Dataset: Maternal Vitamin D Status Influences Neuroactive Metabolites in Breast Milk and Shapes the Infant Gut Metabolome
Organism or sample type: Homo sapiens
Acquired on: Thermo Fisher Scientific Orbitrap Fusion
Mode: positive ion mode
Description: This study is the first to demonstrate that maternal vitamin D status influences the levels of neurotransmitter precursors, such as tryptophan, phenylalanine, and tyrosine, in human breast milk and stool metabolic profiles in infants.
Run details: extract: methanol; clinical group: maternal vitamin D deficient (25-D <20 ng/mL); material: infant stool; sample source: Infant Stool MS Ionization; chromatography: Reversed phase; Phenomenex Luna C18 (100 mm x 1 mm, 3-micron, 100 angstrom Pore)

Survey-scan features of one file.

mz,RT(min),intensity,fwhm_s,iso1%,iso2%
407.2789,15.40,1.1e5,8,30,-
425.2895,15.40,2.3e4,8,-,-
288.2896,15.41,5.0e4,14,-,-
371.3321,15.41,4.1e4,9,-,-
353.2474,15.41,3.5e4,8,28,-
372.2611,15.42,7.1e4,8,-,-
129.0547,15.43,9.7e4,8,-,-
521.8746,15.43,1.9e4,9,-,-
459.2519,15.45,8.6e4,8,23,-
381.2481,15.45,1.5e4,15,-,-
371.3008,15.46,5.0e4,12,-,-
136.0179,15.46,2.6e4,4,-,-
545.5539,15.46,2.1e4,8,118,-
403.2313,15.46,1.4e4,22,-,-
230.2478,15.47,4.1e4,8,16,-
455.3363,15.51,2.8e4,8,28,-
479.1887,15.53,4.4e4,9,62,-
356.2795,15.55,6.2e4,9,-,-
179.1067,15.55,3.8e4,17,-,-
491.2635,15.56,2.6e4,9,-,-
109.0107,15.57,1.8e4,16,-,-
129.0547,15.58,8.2e4,3,-,-
412.3055,15.58,4.3e4,9,24,-
333.2423,15.58,2.7e4,9,26,-
315.2317,15.58,1.8e4,9,-,-
297.2212,15.58,1.8e4,8,-,-
299.1390,15.58,2.5e4,8,-,-
523.3373,15.58,1.8e4,7,-,-
334.2951,15.59,4.0e4,8,24,-
568.3296,15.59,1.7e4,7,31,-
544.3045,15.60,3.5e4,8,29,-
137.0185,15.60,2.7e4,16,-,-
138.0281,15.60,2.5e4,16,-,-
391.2671,15.61,2.1e4,9,-,-
537.3529,15.62,1.8e4,9,38,-
480.3526,15.63,2.4e4,7,25,-
136.0402,15.63,1.6e4,8,-,-
304.2845,15.63,1.5e4,10,-,-
390.2637,15.64,9.5e4,8,-,-
315.1338,15.65,3.8e4,9,20,-
136.0270,15.65,2.1e4,6,-,-
382.2950,15.66,8.5e4,8,-,-
388.3055,15.67,4.6e4,9,22,-
548.3036,15.67,3.8e4,9,-,-
273.1846,15.67,3.6e4,13,-,-
383.2984,15.68,2.0e4,8,-,-
129.0547,15.69,9.4e4,8,-,-
136.0167,15.69,1.6e4,5,-,-
136.0101,15.69,1.4e4,7,-,-
136.0183,15.70,3.9e4,5,-,-
371.3267,15.70,4.5e4,19,-,-
392.2792,15.70,1.7e4,6,-,-
567.3155,15.71,2.2e4,8,34,-
178.1590,15.71,1.8e4,8,-,-
409.2947,15.72,4.6e4,8,27,-
585.3261,15.73,1.0e5,8,35,9
173.1648,15.73,7.0e4,8,13,-
554.3680,15.73,3.6e4,8,-,-
129.0547,15.76,9.0e4,6,-,-
297.1846,15.76,2.7e4,8,56,-
140.0528,15.76,2.0e4,28,-,-
371.3007,15.77,5.9e4,11,17,-
371.3292,15.77,4.6e4,23,-,-
462.3420,15.78,3.5e4,8,32,-
298.2740,15.78,2.0e4,8,-,-
129.0699,15.78,1.7e4,10,-,-
136.0247,15.82,3.2e4,3,-,-
180.1383,15.82,1.9e4,8,-,-
469.3519,15.85,4.8e4,9,-,-
371.3664,15.85,1.5e4,10,-,-
420.3186,15.86,4.2e4,12,19,-
438.3292,15.87,2.6e4,9,-,-
472.3627,15.87,2.6e4,9,-,-
371.3007,15.88,4.5e4,7,18,-
510.3419,15.88,1.9e4,8,39,-
401.3048,15.89,4.4e4,8,28,-
371.2274,15.89,1.6e4,8,-,-
437.3257,15.90,8.3e4,9,-,-
297.1584,15.90,1.5e4,10,33,-
315.1338,15.94,1.8e4,12,-,-
358.2952,15.95,6.9e4,8,30,-
250.1121,15.95,3.3e4,7,-,-
170.1540,15.95,2.7e4,8,-,-
371.3005,15.96,4.4e4,3,-,-
237.1485,15.96,1.7e4,13,-,-
219.0569,15.96,1.5e4,14,-,-
244.1907,15.96,5.0e4,8,17,-
390.2718,15.96,4.5e4,8,-,-
226.1801,15.97,5.5e4,9,16,-
371.3006,16.00,4.9e4,2,22,-
407.2789,16.00,2.6e4,10,32,-
136.0183,16.00,1.5e4,3,-,-
117.0699,16.00,9.9e4,11,-,-
442.3159,16.00,1.6e4,7,-,-
371.3281,16.02,4.6e4,24,-,-
368.1891,16.02,3.5e4,9,28,-
371.3006,16.03,4.7e4,2,-,-
449.2014,16.03,1.5e4,7,-,-
129.0547,16.04,9.4e4,20,-,-
320.1889,16.04,2.2e4,12,-,-
136.0246,16.04,1.7e4,13,-,-
162.1026,16.05,7.8e4,14,12,-
299.2368,16.05,2.7e4,8,-,-
317.2474,16.05,1.6e4,9,-,-
615.3727,16.06,2.9e4,15,-,-
493.2790,16.07,2.8e4,9,38,-
597.3623,16.07,1.6e4,9,42,-
335.2580,16.09,5.6e4,8,26,-
475.2684,16.09,1.9e4,7,34,-
403.0922,16.10,3.5e4,13,24,-
369.3476,16.10,1.8e4,9,-,-
147.0652,16.11,7.5e4,117,-,-
371.2654,16.11,1.4e4,11,-,-
469.3519,16.14,6.7e4,9,-,-
511.2895,16.14,1.5e4,12,-,-
470.3553,16.16,2.1e4,9,-,-
110.0201,16.17,5.3e4,242,-,-
414.3211,16.17,3.3e4,12,24,-
180.1383,16.17,2.2e4,8,-,-
221.0743,16.18,1.1e5,9,-,-
524.3212,16.18,3.1e4,6,-,-
156.9907,16.18,1.2e5,257,-,-
217.9566,16.19,9.0e4,96,-,-
371.3008,16.20,6.7e4,14,21,-
222.0777,16.20,1.5e4,7,-,-
405.2633,16.21,4.8e4,8,25,-
370.2951,16.21,2.3e4,9,-,-
425.3106,16.23,2.4e4,13,29,-
148.0869,16.24,3.8e4,15,-,-
129.0547,16.26,9.2e4,31,-,-
301.0630,16.26,2.1e4,48,-,-
442.3371,16.26,1.8e4,14,-,-
227.1642,16.26,1.7e4,14,-,-
214.1802,16.28,2.2e4,15,-,-
117.0910,16.29,5.5e4,9,-,-
466.3158,16.29,4.9e4,8,28,-
140.0787,16.29,1.8e4,12,-,-
387.3216,16.30,1.4e4,8,-,-
186.1309,16.31,2.0e4,77,-,-
371.3006,16.34,5.2e4,8,20,-
139.1117,16.34,3.5e4,16,-,-
437.3258,16.34,2.0e4,8,23,-
344.3159,16.35,3.1e4,7,-,-
389.3454,16.35,1.6e4,145,-,-
373.2734,16.35,6.5e4,16,-,-
304.0578,16.35,1.6e4,56,-,-
344.1889,16.36,1.1e5,9,18,6
470.3553,16.36,1.9e4,9,-,-
316.3209,16.37,2.9e4,26,32,-
451.3414,16.37,1.9e4,10,-,-
371.3286,16.38,5.0e4,22,-,-
368.1891,16.38,3.6e4,10,-,-
433.3309,16.39,2.5e4,10,-,-
374.2769,16.39,1.9e4,17,-,-
522.3418,16.42,1.9e4,9,38,-
329.2798,16.42,1.6e4,7,-,-
242.2842,16.43,4.2e4,9,-,-
370.2951,16.43,2.6e4,9,-,-
282.2791,16.44,1.1e5,9,21,-
286.2740,16.44,1.5e4,12,-,-
371.3007,16.45,5.3e4,4,-,-
368.2644,16.48,2.6e4,12,-,-
191.1690,16.48,1.6e4,7,-,-
144.5778,16.48,1.5e4,7,-,-
583.4535,16.49,3.3e4,14,-,-
452.1883,16.49,2.6e4,7,-,-
238.0737,16.49,1.6e4,12,-,-
315.1338,16.49,1.4e4,15,-,-
285.0566,16.49,1.4e4,10,-,-
281.0601,16.49,5.2e4,11,13,55
143.5587,16.49,5.0e4,9,-,-
351.2377,16.49,4.9e4,12,17,-
208.1907,16.49,4.7e4,10,-,-
219.1240,16.49,4.6e4,6,26,-
145.5566,16.49,2.6e4,9,-,-
220.1218,16.49,1.8e4,5,-,-
288.0857,16.49,1.5e4,10,-,-
144.5589,16.52,5.9e4,9,-,-
210.1377,16.52,5.2e4,6,18,-
229.1200,16.52,3.8e4,9,-,-
218.1238,16.52,3.5e4,6,23,-
403.3028,16.52,1.7e4,8,-,-
291.0889,16.52,7.1e4,8,12,84
434.2321,16.52,6.7e4,5,18,-
230.0474,16.52,5.6e4,10,10,76
165.0721,16.52,3.5e4,9,-,-
373.2194,16.52,2.8e4,12,26,-
396.2953,16.52,2.3e4,10,-,-
359.2581,16.52,1.9e4,8,-,-
234.0432,16.52,1.9e4,8,-,-
440.3367,16.52,1.8e4,10,-,-
135.5725,16.53,3.1e4,9,-,-
381.3207,16.53,2.5e4,6,-,-
286.0866,16.53,1.7e4,8,-,-
371.3007,16.54,4.4e4,8,-,-
275.1166,16.54,3.3e4,10,-,-
295.0847,16.54,2.3e4,7,-,-
541.3365,16.54,2.1e4,9,-,-
552.3347,16.56,9.1e4,9,35,7
251.1641,16.56,3.3e4,10,19,-
191.1697,16.56,2.1e4,7,-,-
205.1434,16.56,1.7e4,8,-,-
258.2791,16.61,3.2e4,8,20,-
256.2635,16.63,1.4e4,9,-,-
371.3291,16.65,4.6e4,19,-,-
325.0970,16.65,1.6e4,8,-,-
389.2684,16.66,8.7e4,9,28,-
371.2576,16.66,2.3e4,10,-,-
615.3727,16.66,1.5e4,12,45,-
353.2474,16.66,3.8e4,8,30,-
396.3106,16.66,2.4e4,6,-,-
479.2747,16.66,1.5e4,7,-,-
155.1067,16.67,2.5e4,19,-,-
257.2223,16.68,3.8e4,8,19,-
371.2274,16.68,1.5e4,8,-,-
371.3007,16.69,5.4e4,8,-,-
447.3101,16.70,2.0e4,12,31,-
332.3159,16.70,1.7e4,13,-,-
382.2044,16.73,1.9e4,10,-,-
371.3284,16.74,5.0e4,9,-,-
480.3314,16.74,6.3e4,9,31,-
408.2823,16.74,3.3e4,9,-,-
416.3367,16.75,4.4e4,10,27,-
371.3007,16.77,5.1e4,3,-,-
156.9660,16.77,3.3e4,649,-,-
163.0754,16.78,7.4e4,21,-,-
261.1097,16.78,4.9e4,9,-,-
239.1278,16.79,7.2e4,10,-,-
332.2617,16.79,2.3e4,8,-,-
129.0547,16.80,9.4e4,14,-,-
340.2268,16.80,3.4e4,9,-,-
394.2947,16.80,1.4e4,6,-,-
371.3005,16.81,4.8e4,3,-,-
373.2734,16.81,4.6e4,8,24,-
355.2631,16.81,3.5e4,8,33,-
284.1856,16.81,1.7e4,7,-,-
413.1851,16.82,2.2e4,8,25,-
516.2374,16.82,1.8e4,63,-,-
267.2682,16.83,1.6e4,15,-,-
199.9879,16.86,5.7e4,627,-,-
572.3574,16.87,2.1e4,8,-,-
356.3159,16.88,2.5e4,10,-,-
231.0586,16.88,1.5e4,8,-,-
227.1278,16.89,1.5e4,42,-,-
371.3006,16.89,6.5e4,5,15,-
371.3299,16.91,4.7e4,14,-,-
396.3108,16.92,2.2e4,9,-,-
543.9828,16.92,2.3e4,59,-,-
201.9757,16.92,1.5e4,40,-,-
371.3009,16.93,5.7e4,5,-,-
490.3523,16.94,1.9e4,9,-,-
176.9522,16.97,1.5e4,63,-,-
371.3298,16.97,4.2e4,7,-,-
371.3364,16.97,2.1e4,6,-,-
315.1339,16.97,1.5e4,9,-,-
629.3883,17.01,1.3e5,9,36,9
300.2896,17.01,4.8e4,8,18,-
280.7353,17.01,3.8e4,11,30,-
346.2046,17.01,2.8e4,14,-,-
184.1696,17.01,1.5e4,8,-,-
611.3778,17.02,4.4e4,10,33,-
129.0546,17.04,9.8e4,24,-,-
601.2647,17.07,2.6e4,8,31,-
150.0372,17.07,2.1e4,9,-,-
330.3002,17.07,1.5e4,8,-,-
532.3674,17.07,2.0e4,7,-,-
405.2633,17.10,2.4e4,8,30,-
399.3296,17.11,1.9e4,8,-,-
368.1891,17.12,6.3e4,10,-,-
176.1182,17.13,6.7e4,18,15,-
239.1641,17.13,1.7e4,23,-,-
398.3263,17.14,8.2e4,10,-,-
549.2376,17.14,2.2e4,7,37,-
274.1374,17.14,2.2e4,9,41,-
265.1511,17.14,2.0e4,6,-,-
572.3785,17.15,3.0e4,10,36,-
163.1118,17.15,1.4e4,12,-,-
442.3523,17.16,3.7e4,11,30,-
294.6507,17.16,1.9e4,9,-,-
369.1924,17.16,1.6e4,10,-,-
389.2684,17.16,1.6e4,12,-,-
297.1535,17.17,2.1e4,5,30,-
223.0965,17.17,2.0e4,9,-,-
447.3101,17.18,2.5e4,12,33,-
346.3315,17.19,7.4e4,9,-,-
649.2894,17.19,1.5e4,9,-,-
386.3132,17.20,2.6e4,9,-,-
370.2046,17.21,8.8e4,17,24,-
347.3349,17.21,1.9e4,10,-,-
385.3099,17.23,9.1e4,9,-,-
421.3309,17.23,9.1e4,9,29,-
439.3414,17.23,5.9e4,9,33,-
367.2997,17.23,1.7e4,9,-,-
268.6476,17.23,1.5e4,11,39,-
456.3679,17.24,2.5e4,9,37,-
184.1696,17.26,2.0e4,9,-,-
229.1991,17.26,1.6e4,14,-,-
429.2479,17.28,3.6e4,9,27,-
205.1434,17.29,1.7e4,10,-,-
228.1958,17.31,1.1e5,15,-,-
386.3262,17.31,2.6e4,8,32,-
411.3579,17.31,2.2e4,9,-,-
353.2475,17.32,3.7e4,8,30,-
371.2575,17.33,3.3e4,9,-,-
165.9829,17.33,2.7e4,113,-,-
129.0546,17.34,8.8e4,3,-,-
178.9907,17.34,1.7e4,17,-,-
397.3243,17.35,3.4e4,52,-,-
129.0546,17.37,9.0e4,6,-,-
371.3008,17.37,6.3e4,9,19,-
583.2542,17.37,3.0e4,10,-,-
159.9647,17.37,1.8e4,83,-,-
284.9108,17.38,1.7e4,61,-,-
198.1853,17.39,1.6e4,10,-,-
111.9845,17.40,2.8e4,599,-,-
204.9668,17.43,3.6e4,123,-,-
279.0933,17.45,4.2e4,8,-,-
372.2201,17.45,2.4e4,10,26,-
390.2121,17.45,1.8e4,7,-,-
345.1543,17.45,1.5e4,7,-,-
371.3008,17.45,5.8e4,8,-,-
227.9828,17.45,3.1e4,118,-,-
384.2201,17.48,8.4e4,8,23,-
424.3418,17.48,5.8e4,8,29,-
613.3935,17.48,1.6e4,8,-,-
467.3363,17.49,2.7e4,8,26,-
431.3152,17.50,2.3e4,9,32,-
449.3257,17.50,1.9e4,9,-,-
371.2272,17.50,1.5e4,3,-,-
439.3638,17.51,2.2e4,9,-,-
470.3260,17.51,1.8e4,9,33,-
229.0681,17.51,1.5e4,14,-,-
371.3346,17.52,3.6e4,3,-,-
342.1209,17.53,1.6e4,8,-,-
453.3570,17.54,6.0e4,9,24,-
328.3209,17.54,3.2e4,8,26,-
339.1127,17.54,1.8e4,8,-,-
465.3206,17.54,2.2e4,8,-,-
409.2792,17.55,2.1e4,14,-,-
348.2203,17.55,1.7e4,13,-,-
340.1207,17.55,1.4e4,8,-,-
176.1182,17.57,8.4e4,10,14,-
373.2865,17.57,6.9e4,10,-,-
355.2481,17.57,1.9e4,5,-,-
544.2586,17.57,1.2e5,12,34,6
402.3575,17.57,7.5e4,8,23,-
246.1214,17.57,6.7e4,12,-,-
371.3315,17.57,6.3e4,9,-,-
373.2843,17.57,5.7e4,6,-,-
521.2427,17.57,5.4e4,12,32,-
409.2946,17.57,4.3e4,7,35,-
547.2669,17.57,2.5e4,14,35,37
509.2182,17.57,1.9e4,12,-,-
508.2358,17.59,2.8e4,12,-,-
253.6242,17.59,2.2e4,11,44,-
371.3286,17.60,6.9e4,12,-,-
247.6233,17.60,4.4e4,12,-,-
337.2526,17.60,4.0e4,9,-,-
252.6242,17.60,2.3e4,11,-,-
632.4105,17.60,2.2e4,8,84,-
246.6231,17.60,2.1e4,11,-,-
234.6134,17.60,1.5e4,9,-,-
248.1193,17.60,5.6e4,10,-,-
293.1089,17.60,2.0e4,7,-,-
257.1246,17.60,1.6e4,10,-,-
436.2541,17.61,7.4e4,9,-,-
438.7536,17.61,2.9e4,9,31,-
265.1511,17.61,2.1e4,13,43,-
431.2763,17.62,9.3e4,11,39,-
503.2322,17.62,9.0e4,12,30,9
640.3957,17.62,8.7e4,8,55,-
641.3973,17.62,7.9e4,8,75,-
506.2405,17.62,7.8e4,13,29,-
428.2680,17.62,6.2e4,10,59,-
639.8931,17.62,5.7e4,8,-,-
256.1269,17.62,3.6e4,10,35,-
468.3314,17.62,1.9e4,9,-,-
454.3521,17.63,8.5e4,10,30,-
508.2111,17.63,3.2e4,12,-,-
452.3366,17.63,3.0e4,10,-,-
463.2133,17.63,1.7e4,12,-,-
393.2902,17.65,5.3e4,10,-,-
438.2520,17.65,4.5e4,10,-,-
436.7557,17.65,4.3e4,9,-,-
376.2828,17.65,2.8e4,10,-,-
398.3263,17.65,2.3e4,11,-,-
248.6209,17.65,1.9e4,9,-,-
129.0546,17.67,8.3e4,4,-,-
373.2932,17.68,2.6e4,7,-,-
373.2892,17.68,6.0e4,9,-,-
355.2496,17.68,1.9e4,4,-,-
508.3626,17.68,1.6e4,9,-,-
284.3311,17.70,1.8e4,10,-,-
371.3003,17.71,3.8e4,5,-,-
371.3006,17.76,4.1e4,4,-,-
129.0546,17.78,8.8e4,7,-,-
384.2200,17.78,5.4e4,8,-,-
289.2162,17.78,1.8e4,8,-,-
371.3379,17.78,1.8e4,4,-,-
453.3570,17.79,3.9e4,11,34,-
